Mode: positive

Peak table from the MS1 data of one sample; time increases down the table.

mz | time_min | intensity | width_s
835.254 | 5.39 | 1.9e1 | 5
520.226 | 5.40 | 2.7e1 | 6
100.509 | 5.40 | 1.6e1 | 8
100.506 | 5.43 | 1.2e1 | 10
115.964 | 5.44 | 1.5e1 | 7
145.929 | 5.45 | 1.3e1 | 11
491.116 | 5.46 | 1.5e1 | 6
659.191 | 5.47 | 3.6e1 | 3
141.959 | 5.47 | 3.2e1 | 5
112.961 | 5.50 | 1.5e1 | 4
112.015 | 5.50 | 1.8e1 | 13
833.248 | 5.51 | 2.9e1 | 4
745.196 | 5.52 | 5.5e1 | 2
331.082 | 5.52 | 4.2e1 | 4
714.201 | 5.53 | 3.8e1 | 3
711.185 | 5.54 | 4.2e1 | 4
761.211 | 5.54 | 3.5e1 | 4
671.196 | 5.54 | 3.0e1 | 4
736.227 | 5.54 | 2.1e1 | 5
171.991 | 5.55 | 1.4e1 | 4
491.126 | 5.55 | 1.4e1 | 6
115.962 | 5.56 | 1.9e1 | 7
715.192 | 5.56 | 5.0e1 | 5
597.150 | 5.56 | 2.5e1 | 4
716.184 | 5.56 | 1.5e1 | 4
110.018 | 5.57 | 2.0e1 | 11
557.153 | 5.58 | 4.3e1 | 4
595.287 | 5.58 | 1.8e1 | 4
141.960 | 5.60 | 2.9e1 | 6
111.987 | 5.61 | 1.8e1 | 11
186.957 | 5.62 | 4.5e1 | 48
720.230 | 5.63 | 2.2e1 | 5
114.975 | 5.64 | 1.1e1 | 4
719.211 | 5.65 | 6.2e1 | 4
115.967 | 5.66 | 2.1e1 | 5
803.230 | 5.67 | 2.8e1 | 5
112.013 | 5.67 | 2.1e1 | 4
567.167 | 5.68 | 4.7e1 | 5
111.982 | 5.71 | 1.9e1 | 3
156.973 | 5.71 | 1.2e1 | 7
741.207 | 5.72 | 5.2e1 | 3
171.990 | 5.72 | 1.3e1 | 6
186.959 | 5.72 | 3.6e1 | 18
711.181 | 5.73 | 2.9e1 | 3
773.247 | 5.73 | 2.7e1 | 2
100.507 | 5.73 | 1.2e1 | 15
549.125 | 5.77 | 2.1e1 | 4
213.145 | 5.78 | 2.6e1 | 3
330.078 | 5.78 | 2.1e1 | 5
412.044 | 5.78 | 5.9e1 | 4
169.984 | 5.80 | 1.1e1 | 5
580.136 | 5.81 | 2.2e1 | 8
158.008 | 5.83 | 1.1e1 | 3
141.956 | 5.84 | 3.2e1 | 3
154.991 | 5.84 | 1.7e1 | 6
141.960 | 5.86 | 3.4e1 | 13
111.984 | 5.86 | 1.6e1 | 5
1548.528 | 5.87 | 2.3e1 | 4
1294.077 | 5.87 | 1.3e1 | 4
159.965 | 5.89 | 1.2e1 | 7
121.024 | 5.90 | 1.2e1 | 3
237.957 | 5.91 | 2.5e1 | 5
182.985 | 5.91 | 1.1e1 | 4
117.937 | 5.92 | 1.2e1 | 6
171.993 | 5.93 | 1.3e1 | 4
154.989 | 5.94 | 1.1e1 | 4
128.952 | 5.95 | 5.1e1 | 88
169.976 | 5.96 | 1.7e1 | 9
186.955 | 5.98 | 4.1e1 | 7
741.207 | 6.00 | 1.5e1 | 3
182.977 | 6.00 | 1.2e1 | 4
158.003 | 6.01 | 1.6e1 | 4
115.966 | 6.03 | 1.6e1 | 12
139.985 | 6.05 | 1.2e1 | 3
659.197 | 6.06 | 2.7e1 | 3
114.971 | 6.07 | 1.3e1 | 6
331.078 | 6.08 | 2.1e1 | 5
171.993 | 6.08 | 1.3e1 | 5
353.090 | 6.08 | 1.3e1 | 5
186.957 | 6.09 | 3.9e1 | 6
143.957 | 6.09 | 1.1e1 | 2
527.155 | 6.11 | 1.1e1 | 4
629.136 | 6.13 | 1.6e1 | 4
629.119 | 6.14 | 1.7e1 | 5
111.518 | 6.14 | 1.1e1 | 13
186.955 | 6.15 | 3.5e1 | 6
711.191 | 6.15 | 1.2e1 | 3
128.950 | 6.16 | 4.8e1 | 5
110.014 | 6.19 | 1.4e1 | 5
186.959 | 6.20 | 4.2e1 | 8
111.982 | 6.20 | 2.6e1 | 33
112.958 | 6.20 | 1.2e1 | 8
115.965 | 6.22 | 1.7e1 | 6
158.000 | 6.22 | 1.6e1 | 6
823.334 | 6.22 | 1.4e1 | 4
145.927 | 6.22 | 1.1e1 | 4
182.973 | 6.23 | 1.0e1 | 3
801.225 | 6.25 | 1.9e1 | 2
171.993 | 6.25 | 1.2e1 | 6
114.968 | 6.27 | 1.1e1 | 6
145.933 | 6.28 | 1.4e1 | 5
331.074 | 6.29 | 1.4e1 | 3
689.207 | 6.30 | 4.6e1 | 4
161.130 | 6.31 | 1.1e1 | 3
186.962 | 6.32 | 3.5e1 | 6
431.136 | 6.32 | 1.7e1 | 4
342.272 | 6.32 | 1.3e1 | 3
430.125 | 6.33 | 2.7e1 | 5
613.151 | 6.33 | 2.5e1 | 5
141.964 | 6.35 | 3.4e1 | 4
457.105 | 6.35 | 1.1e1 | 4
669.186 | 6.36 | 2.7e1 | 4
447.219 | 6.37 | 1.7e1 | 3
169.978 | 6.37 | 1.5e1 | 7
112.959 | 6.38 | 1.2e1 | 11
833.163 | 6.38 | 2.0e1 | 4
110.018 | 6.38 | 1.6e1 | 21
659.108 | 6.38 | 1.5e1 | 4
139.986 | 6.38 | 1.2e1 | 4
874.170 | 6.39 | 4.8e1 | 4
760.219 | 6.39 | 1.8e1 | 4
804.205 | 6.39 | 1.3e1 | 5
159.964 | 6.39 | 1.1e1 | 10
810.285 | 6.40 | 3.4e1 | 3
1579.468 | 6.40 | 2.5e1 | 3
1580.425 | 6.40 | 2.0e1 | 3
779.241 | 6.40 | 1.9e1 | 3
824.286 | 6.41 | 5.9e1 | 3
556.151 | 6.41 | 3.5e1 | 5
177.056 | 6.41 | 3.0e1 | 4
832.126 | 6.41 | 2.3e1 | 4
556.162 | 6.42 | 3.3e1 | 3
807.194 | 6.43 | 1.2e1 | 4
111.982 | 6.44 | 2.1e1 | 3
115.964 | 6.44 | 1.6e1 | 10
157.998 | 6.44 | 1.2e1 | 4
182.980 | 6.45 | 1.1e1 | 5
141.958 | 6.46 | 4.5e1 | 10
241.878 | 6.47 | 1.2e1 | 6
141.962 | 6.49 | 3.7e1 | 4
419.089 | 6.49 | 2.9e1 | 6
139.987 | 6.49 | 2.0e1 | 5
115.967 | 6.52 | 1.5e1 | 13
171.992 | 6.52 | 1.1e1 | 7
145.932 | 6.54 | 1.1e1 | 6
159.962 | 6.55 | 1.3e1 | 5
141.959 | 6.57 | 3.6e1 | 8
169.983 | 6.59 | 1.4e1 | 4
154.984 | 6.61 | 1.5e1 | 4
241.883 | 6.62 | 1.1e1 | 8
111.983 | 6.63 | 2.3e1 | 12
154.991 | 6.66 | 1.8e1 | 6
186.957 | 6.66 | 4.6e1 | 25
100.509 | 6.67 | 1.2e1 | 8
115.965 | 6.70 | 2.0e1 | 10
145.929 | 6.70 | 1.2e1 | 11
159.969 | 6.70 | 1.1e1 | 4
1463.966 | 6.71 | 1.2e1 | 4
141.960 | 6.72 | 3.7e1 | 7
843.236 | 6.74 | 1.8e1 | 6
139.022 | 6.74 | 1.3e1 | 5
557.160 | 6.76 | 2.2e1 | 6
114.970 | 6.77 | 1.2e1 | 5
171.992 | 6.82 | 1.4e1 | 3
169.975 | 6.82 | 1.2e1 | 4
154.990 | 6.83 | 1.7e1 | 7
143.959 | 6.84 | 1.1e1 | 5
159.962 | 6.89 | 1.4e1 | 5
154.989 | 6.91 | 1.9e1 | 6
169.977 | 6.91 | 1.3e1 | 2
130.967 | 6.93 | 6.2e1 | 113
145.930 | 6.93 | 1.0e1 | 6
241.885 | 6.94 | 1.1e1 | 10
115.966 | 6.96 | 1.7e1 | 14
112.958 | 6.97 | 1.5e1 | 9
186.958 | 6.98 | 3.8e1 | 13
557.156 | 6.98 | 1.9e1 | 4
114.970 | 6.99 | 1.1e1 | 4
111.519 | 6.99 | 1.1e1 | 4
599.313 | 7.00 | 1.9e1 | 3
112.015 | 7.04 | 3.1e1 | 47
258.887 | 7.04 | 1.3e1 | 7
430.000 | 7.06 | 2.2e1 | 4
139.987 | 7.07 | 1.5e1 | 15
467.277 | 7.07 | 1.1e1 | 5
330.076 | 7.08 | 2.2e1 | 6
141.960 | 7.09 | 4.7e1 | 22
156.975 | 7.09 | 1.4e1 | 5
111.983 | 7.12 | 3.0e1 | 24
114.970 | 7.13 | 1.4e1 | 7
171.993 | 7.13 | 1.3e1 | 8
679.433 | 7.15 | 5.1e1 | 3
149.133 | 7.15 | 4.3e1 | 6
360.272 | 7.15 | 3.4e1 | 5
257.189 | 7.15 | 2.9e1 | 5
177.127 | 7.15 | 2.9e1 | 5
385.151 | 7.16 | 3.9e1 | 6
133.102 | 7.16 | 1.5e1 | 6
112.958 | 7.16 | 1.3e1 | 5
267.067 | 7.17 | 2.9e1 | 6
557.165 | 7.17 | 2.6e1 | 4
115.961 | 7.17 | 1.6e1 | 3
764.285 | 7.17 | 1.1e1 | 5
497.142 | 7.20 | 2.5e1 | 3
115.966 | 7.25 | 1.3e1 | 4
182.986 | 7.26 | 1.1e1 | 5
128.952 | 7.27 | 5.7e1 | 188
549.140 | 7.28 | 1.2e1 | 3
186.956 | 7.30 | 4.7e1 | 8
158.003 | 7.31 | 1.2e1 | 6
159.965 | 7.31 | 1.7e1 | 3
154.992 | 7.34 | 1.3e1 | 6
110.018 | 7.35 | 2.4e1 | 29
139.992 | 7.38 | 1.5e1 | 6
117.960 | 7.41 | 1.2e1 | 7
141.960 | 7.42 | 3.9e1 | 13
159.961 | 7.42 | 1.2e1 | 4
186.956 | 7.43 | 3.7e1 | 5
154.994 | 7.43 | 1.7e1 | 6
258.889 | 7.43 | 1.1e1 | 4
143.960 | 7.43 | 1.1e1 | 9
112.963 | 7.47 | 1.7e1 | 9
159.965 | 7.47 | 1.6e1 | 6
147.117 | 7.49 | 2.2e1 | 8
323.078 | 7.50 | 1.9e1 | 5
165.129 | 7.51 | 2.7e1 | 5
186.961 | 7.52 | 4.4e1 | 6
139.984 | 7.53 | 1.4e1 | 6
147.112 | 7.53 | 2.7e1 | 4
111.519 | 7.53 | 1.5e1 | 7
165.127 | 7.57 | 2.2e1 | 5
125.101 | 7.57 | 1.1e1 | 5
717.411 | 7.58 | 4.3e1 | 5
387.166 | 7.58 | 4.1e1 | 7
376.298 | 7.58 | 3.6e1 | 6
135.114 | 7.58 | 1.5e1 | 4
385.164 | 7.59 | 6.1e1 | 6
267.066 | 7.59 | 2.5e1 | 6
369.197 | 7.59 | 2.1e1 | 4
213.150 | 7.59 | 2.0e1 | 7
684.469 | 7.59 | 1.6e1 | 4
171.102 | 7.59 | 1.2e1 | 4
736.386 | 7.59 | 1.1e1 | 3
266.061 | 7.59 | 5.6e1 | 5
362.292 | 7.59 | 3.0e1 | 4
308.091 | 7.61 | 1.8e1 | 2
113.016 | 7.61 | 1.1e1 | 4
186.956 | 7.62 | 2.9e1 | 3
366.149 | 7.63 | 4.6e1 | 3
112.955 | 7.63 | 1.5e1 | 7
156.968 | 7.64 | 1.2e1 | 5
100.507 | 7.66 | 2.0e1 | 31
237.145 | 7.68 | 5.8e1 | 5
271.081 | 7.68 | 4.8e1 | 4
137.130 | 7.68 | 2.1e1 | 6
467.271 | 7.68 | 1.7e1 | 8
133.101 | 7.69 | 2.6e1 | 6
121.100 | 7.69 | 1.7e1 | 4
115.964 | 7.70 | 1.9e1 | 6
107.087 | 7.70 | 1.0e1 | 6
271.086 | 7.70 | 5.4e1 | 6
119.084 | 7.70 | 2.9e1 | 4
143.958 | 7.70 | 1.0e1 | 4
137.135 | 7.71 | 2.0e1 | 4
111.985 | 7.72 | 2.2e1 | 5
182.962 | 7.72 | 1.1e1 | 4
154.990 | 7.75 | 1.1e1 | 2
139.990 | 7.76 | 1.7e1 | 13
158.001 | 7.80 | 1.1e1 | 4
112.958 | 7.81 | 1.1e1 | 6
115.966 | 7.81 | 2.2e1 | 8
111.520 | 7.83 | 1.1e1 | 14
186.958 | 7.84 | 4.3e1 | 37
169.978 | 7.85 | 1.6e1 | 5
114.969 | 7.86 | 1.2e1 | 2
141.959 | 7.86 | 4.4e1 | 15
139.984 | 7.86 | 1.7e1 | 6
154.988 | 7.87 | 1.9e1 | 4
145.933 | 7.90 | 1.2e1 | 4
159.966 | 7.91 | 1.3e1 | 18
115.962 | 7.91 | 1.7e1 | 7
531.296 | 7.92 | 2.0e1 | 6
337.273 | 7.92 | 1.2e1 | 4
567.316 | 7.93 | 4.4e1 | 4
550.303 | 7.93 | 2.7e1 | 4
301.250 | 7.93 | 2.4e1 | 4
608.311 | 7.93 | 1.4e1 | 3
638.238 | 7.94 | 3.2e1 | 3
301.257 | 7.94 | 2.3e1 | 5
568.303 | 7.94 | 1.3e1 | 4
567.308 | 7.95 | 4.6e1 | 5
485.296 | 7.96 | 1.4e1 | 6
171.987 | 7.97 | 1.4e1 | 5
110.017 | 7.99 | 2.5e1 | 25
241.886 | 7.99 | 1.7e1 | 3
337.266 | 7.99 | 1.4e1 | 6
171.996 | 8.02 | 1.3e1 | 3
241.881 | 8.02 | 1.2e1 | 3
115.966 | 8.03 | 2.1e1 | 10
111.518 | 8.03 | 1.4e1 | 9
145.927 | 8.03 | 1.2e1 | 5
111.984 | 8.06 | 2.4e1 | 10
112.959 | 8.07 | 1.1e1 | 3
139.989 | 8.08 | 2.4e1 | 11
445.285 | 8.09 | 1.1e1 | 6
140.989 | 8.10 | 1.2e1 | 5
112.956 | 8.12 | 1.3e1 | 3
156.972 | 8.13 | 1.6e1 | 12
117.960 | 8.13 | 1.3e1 | 8
241.885 | 8.14 | 1.6e1 | 3
115.962 | 8.15 | 1.9e1 | 5
467.267 | 8.16 | 1.5e1 | 4
112.516 | 8.16 | 1.1e1 | 3
112.960 | 8.17 | 2.1e1 | 11
143.961 | 8.19 | 1.6e1 | 5
169.976 | 8.20 | 1.3e1 | 4
171.990 | 8.20 | 1.1e1 | 4
100.509 | 8.21 | 2.0e1 | 20
141.958 | 8.22 | 3.5e1 | 3
182.977 | 8.22 | 2.0e1 | 4
114.967 | 8.24 | 1.1e1 | 4
111.985 | 8.24 | 2.7e1 | 12
184.981 | 8.25 | 1.4e1 | 7
171.996 | 8.29 | 1.6e1 | 3
169.979 | 8.30 | 1.6e1 | 8
130.966 | 8.30 | 5.9e1 | 19
115.965 | 8.35 | 2.5e1 | 20
114.971 | 8.35 | 1.4e1 | 11
130.967 | 8.36 | 5.9e1 | 101
186.959 | 8.37 | 3.9e1 | 4
111.519 | 8.42 | 1.4e1 | 4
156.970 | 8.42 | 1.2e1 | 7
169.976 | 8.44 | 1.7e1 | 8
241.878 | 8.44 | 1.5e1 | 3
171.994 | 8.45 | 1.5e1 | 7
337.278 | 8.46 | 1.4e1 | 8
114.969 | 8.49 | 1.3e1 | 9
265.099 | 8.50 | 1.9e1 | 4
337.269 | 8.50 | 1.3e1 | 5
265.106 | 8.51 | 1.9e1 | 7
139.023 | 8.52 | 1.2e1 | 5
159.967 | 8.54 | 1.5e1 | 3
111.520 | 8.54 | 1.1e1 | 6
157.999 | 8.57 | 1.3e1 | 6
169.979 | 8.59 | 2.4e1 | 4
111.984 | 8.60 | 3.4e1 | 4
139.991 | 8.60 | 1.7e1 | 3
141.960 | 8.63 | 4.2e1 | 9
156.967 | 8.63 | 1.3e1 | 6
445.272 | 8.65 | 2.2e1 | 7
143.963 | 8.68 | 1.7e1 | 6
467.281 | 8.68 | 1.2e1 | 4
100.509 | 8.69 | 2.2e1 | 17
112.956 | 8.76 | 1.4e1 | 6
171.990 | 8.77 | 1.3e1 | 12
141.963 | 8.78 | 4.2e1 | 5
258.889 | 8.78 | 1.1e1 | 7
139.987 | 8.79 | 2.2e1 | 20
140.990 | 8.80 | 1.1e1 | 5
154.993 | 8.82 | 2.2e1 | 7
111.983 | 8.82 | 2.1e1 | 15
417.255 | 8.83 | 1.1e1 | 7
337.279 | 8.84 | 1.4e1 | 8
449.263 | 8.85 | 1.2e1 | 3
186.959 | 8.85 | 4.8e1 | 23
169.981 | 8.87 | 1.7e1 | 4
156.967 | 8.89 | 1.2e1 | 5
333.211 | 8.89 | 1.1e1 | 5
141.960 | 8.90 | 4.2e1 | 19
115.964 | 8.90 | 2.0e1 | 19
171.993 | 8.92 | 1.5e1 | 8
337.272 | 8.92 | 1.4e1 | 6
467.271 | 8.94 | 1.5e1 | 8
143.958 | 8.96 | 1.7e1 | 7
258.879 | 8.96 | 1.2e1 | 7
171.995 | 8.97 | 1.3e1 | 3
158.005 | 8.99 | 1.1e1 | 7
115.965 | 9.01 | 1.7e1 | 7
113.013 | 9.06 | 1.2e1 | 7
111.519 | 9.07 | 1.6e1 | 15
169.979 | 9.07 | 1.5e1 | 12
474.246 | 9.08 | 6.2e1 | 7
795.335 | 9.08 | 5.7e1 | 5
267.123 | 9.08 | 5.7e1 | 5
425.133 | 9.08 | 3.3e1 | 5
366.043 | 9.08 | 1.2e1 | 7
121.066 | 9.09 | 5.3e1 | 8
466.219 | 9.09 | 3.9e1 | 5
369.164 | 9.09 | 2.1e1 | 7
147.062 | 9.10 | 1.3e1 | 4
796.337 | 9.11 | 2.7e1 | 5
790.391 | 9.12 | 1.4e1 | 5
288.283 | 9.12 | 2.3e1 | 4
486.095 | 9.12 | 1.9e1 | 4
110.017 | 9.13 | 2.6e1 | 21
143.962 | 9.13 | 1.6e1 | 11
288.291 | 9.14 | 2.0e1 | 7
281.101 | 9.15 | 1.8e1 | 3
337.270 | 9.15 | 1.4e1 | 7
114.969 | 9.15 | 1.2e1 | 9
